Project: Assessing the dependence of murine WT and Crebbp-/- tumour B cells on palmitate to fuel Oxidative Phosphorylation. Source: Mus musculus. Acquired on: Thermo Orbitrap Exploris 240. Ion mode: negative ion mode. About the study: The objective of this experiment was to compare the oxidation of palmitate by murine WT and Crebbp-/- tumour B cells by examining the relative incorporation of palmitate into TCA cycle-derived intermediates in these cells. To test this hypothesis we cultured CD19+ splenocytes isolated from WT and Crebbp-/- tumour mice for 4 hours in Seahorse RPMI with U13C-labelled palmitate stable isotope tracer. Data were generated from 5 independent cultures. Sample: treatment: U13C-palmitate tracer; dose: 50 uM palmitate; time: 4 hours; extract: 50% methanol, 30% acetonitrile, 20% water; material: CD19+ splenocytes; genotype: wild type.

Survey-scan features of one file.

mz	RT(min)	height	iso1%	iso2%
500.815	14.93	7.7e4	-	-
458.826	14.93	7.4e4	-	-
478.858	14.93	6.8e4	-	-
470.837	14.93	6.6e4	-	-
589.912	14.93	5.9e4	-	-
258.909	14.93	5.7e4	-	-
456.834	14.93	5.4e4	-	-
283.906	14.93	5.2e4	-	-
417.862	14.93	5.1e4	-	-
606.780	14.93	4.8e4	-	-
840.699	14.93	4.8e4	-	-
522.806	14.93	4.1e4	-	-
412.886	14.93	4.1e4	-	-
476.837	14.93	3.9e4	-	-
383.878	14.93	3.5e4	-	-
364.873	14.94	1.8e5	-	-
450.841	14.94	1.7e5	-	-
408.855	14.94	1.1e5	-	-
556.806	14.94	1.1e5	-	-
588.794	14.94	1.0e5	-	-
409.867	14.94	9.9e4	-	-
462.849	14.94	8.9e4	-	-
389.870	14.94	8.6e4	-	-
495.834	14.94	8.4e4	-	-
662.771	14.94	8.2e4	-	-
482.829	14.94	8.1e4	-	-
548.817	14.94	7.5e4	-	-
373.885	14.94	7.5e4	-	-
375.869	14.94	7.3e4	-	-
670.755	14.94	7.3e4	-	-
399.870	14.94	7.0e4	-	-
515.831	14.94	6.9e4	-	-
419.866	14.94	6.9e4	-	-
333.899	14.94	6.4e4	-	-
331.894	14.94	6.4e4	-	-
485.838	14.94	6.0e4	-	-
621.796	14.94	5.7e4	-	-
429.847	14.94	5.6e4	-	-
860.701	14.94	5.0e4	-	-
714.754	14.94	4.8e4	-	-
608.790	14.94	4.4e4	-	-
542.809	14.94	3.8e4	-	-
629.904	14.94	3.7e4	-	-
89.024	14.96	5.0e5	-	-
503.824	14.96	1.5e5	-	-
396.861	14.96	1.3e5	-	-
505.835	14.96	1.3e5	-	-
523.820	14.96	1.0e5	-	-
694.758	14.96	1.0e5	-	-
555.807	14.96	9.5e4	-	-
452.852	14.96	9.2e4	-	-
630.785	14.96	9.1e4	-	-
323.883	14.96	8.5e4	-	-
538.821	14.96	7.5e4	-	-
661.771	14.96	7.0e4	-	-
568.814	14.96	6.7e4	-	-
620.783	14.96	6.5e4	-	-
442.853	14.96	6.2e4	-	-
682.765	14.96	5.5e4	-	-
366.884	14.96	5.2e4	-	-
681.434	14.96	4.9e4	-	-
704.763	14.96	4.5e4	-	-
628.770	14.96	3.9e4	-	-
609.788	14.97	1.3e5	-	-
715.753	14.97	8.6e4	-	-
120.972	14.97	8.6e4	-	-
641.776	14.97	8.3e4	-	-
735.749	14.97	7.0e4	-	-
567.801	14.97	6.6e4	-	-
386.881	14.97	6.3e4	-	-
747.740	14.97	6.3e4	-	-
788.734	14.97	6.2e4	-	-
629.784	14.97	6.0e4	-	-
591.803	14.97	5.6e4	-	-
577.803	14.97	5.6e4	-	-
853.704	14.97	5.2e4	-	-
673.765	14.97	5.1e4	-	-
124.040	14.99	1.1e5	-	-
558.817	14.99	6.4e4	-	-
773.402	14.99	5.1e4	-	-
726.748	14.99	4.9e4	-	-
644.785	14.99	4.8e4	-	-
751.413	14.99	4.3e4	-	-
99.009	14.99	4.0e4	-	-
81.046	15.00	5.5e5	-	-
708.772	15.00	6.5e4	-	-
787.399	15.00	4.9e4	-	-
127.015	15.00	4.8e4	-	-
719.429	15.02	7.2e4	-	-
803.244	15.02	7.0e4	-	-
768.735	15.02	6.8e4	-	-
87.020	15.02	5.5e4	-	-
696.778	15.04	3.4e5	-	-
682.125	15.04	6.3e4	-	-
121.041	15.04	3.4e4	-	-
176.976	15.05	3.5e5	-	-
845.392	15.05	1.4e5	-	-
860.381	15.05	1.2e5	-	-
166.066	15.05	5.0e4	-	-
220.179	15.05	4.4e4	-	-
180.926	15.07	1.8e5	-	-
830.737	15.07	1.1e5	-	-
803.403	15.07	8.5e4	-	-
611.799	15.07	4.9e4	-	-
878.709	15.07	4.7e4	-	-
746.755	15.08	2.4e5	-	-
642.092	15.08	8.8e4	-	-
754.082	15.10	7.1e5	-	-
838.056	15.10	4.7e5	-	-
440.885	15.10	3.4e5	-	-
100.983	15.10	1.2e5	-	-
334.908	15.11	3.6e5	-	-
180.926	15.11	2.9e5	-	-
652.815	15.11	2.2e5	-	-
294.891	15.11	1.7e5	-	-
788.088	15.11	1.7e5	-	-
162.954	15.11	1.6e5	-	-
655.790	15.11	1.5e5	-	-
730.785	15.11	1.4e5	-	-
312.011	15.11	1.4e5	-	-
74.962	15.11	6.5e4	-	-
877.707	15.13	6.8e5	26	-
855.725	15.13	3.1e5	-	-
207.953	15.13	3.1e5	-	-
188.934	15.13	3.0e5	-	-
760.094	15.13	3.0e5	-	-
754.417	15.13	2.7e5	-	-
124.972	15.13	2.6e5	-	-
732.427	15.13	2.2e5	-	-
83.724	15.13	2.1e5	-	-
188.945	15.13	2.1e5	-	-
168.962	15.13	2.0e5	-	-
768.083	15.13	1.9e5	-	-
676.111	15.13	1.8e5	-	-
336.895	15.13	1.5e5	-	-
268.963	15.13	1.4e5	-	-
591.818	15.13	1.4e5	-	-
306.922	15.13	1.2e5	-	-
732.760	15.13	1.2e5	-	-
84.991	15.13	9.8e4	-	-
182.923	15.13	9.4e4	-	-
440.886	15.14	5.4e5	-	-
752.767	15.14	4.3e5	-	-
154.994	15.14	3.5e5	-	-
182.989	15.14	3.5e5	-	-
663.806	15.14	3.4e5	-	-
782.076	15.14	2.9e5	-	-
293.920	15.14	2.9e5	-	-
739.427	15.14	2.5e5	115	-
800.771	15.14	2.1e5	-	-
183.984	15.14	1.9e5	-	-
226.931	15.14	1.9e5	-	-
644.299	15.14	1.5e5	80	-
697.107	15.14	1.1e5	-	-
732.091	15.16	6.3e5	-	-
621.815	15.16	5.9e5	-	-
767.413	15.16	5.8e5	-	-
813.734	15.16	5.0e5	-	-
674.797	15.16	4.7e5	-	-
568.833	15.16	4.6e5	-	-
416.899	15.16	4.4e5	-	-
431.868	15.16	3.7e5	-	-
792.241	15.16	3.7e5	55	-
181.009	15.16	2.9e5	-	-
803.069	15.16	2.7e5	-	-
374.890	15.16	2.7e5	-	-
136.983	15.16	2.5e5	-	-
816.082	15.16	2.5e5	-	-
462.868	15.16	2.4e5	-	-
454.852	15.16	2.4e5	-	-
661.450	15.16	2.3e5	-	-
711.433	15.16	2.1e5	-	-
82.974	15.16	2.1e5	-	-
610.824	15.16	2.1e5	-	-
99.006	15.16	1.8e5	-	-
588.835	15.16	1.7e5	-	-
795.415	15.16	1.6e5	-	-
250.940	15.16	1.5e5	-	-
200.957	15.16	1.5e5	-	-
773.435	15.16	1.4e5	-	-
110.216	15.16	1.2e5	-	-
814.236	15.16	1.2e5	-	-
76.198	15.16	1.2e5	-	-
484.839	15.16	1.1e5	-	-
332.901	15.16	9.9e4	-	-
153.200	15.16	8.0e4	-	-
666.280	15.17	6.4e5	97	-
310.935	15.17	6.2e5	-	-
758.754	15.17	5.7e5	-	-
376.907	15.17	5.4e5	-	-
719.262	15.17	5.3e5	117	-
633.294	15.17	5.0e5	63	-
825.227	15.17	4.3e5	-	-
91.637	15.17	4.2e5	-	-
772.245	15.17	4.0e5	67	-
537.832	15.17	3.8e5	-	-
727.779	15.17	3.7e5	-	-
124.002	15.17	3.6e5	-	-
315.402	15.17	3.6e5	-	-
100.002	15.17	3.3e5	-	-
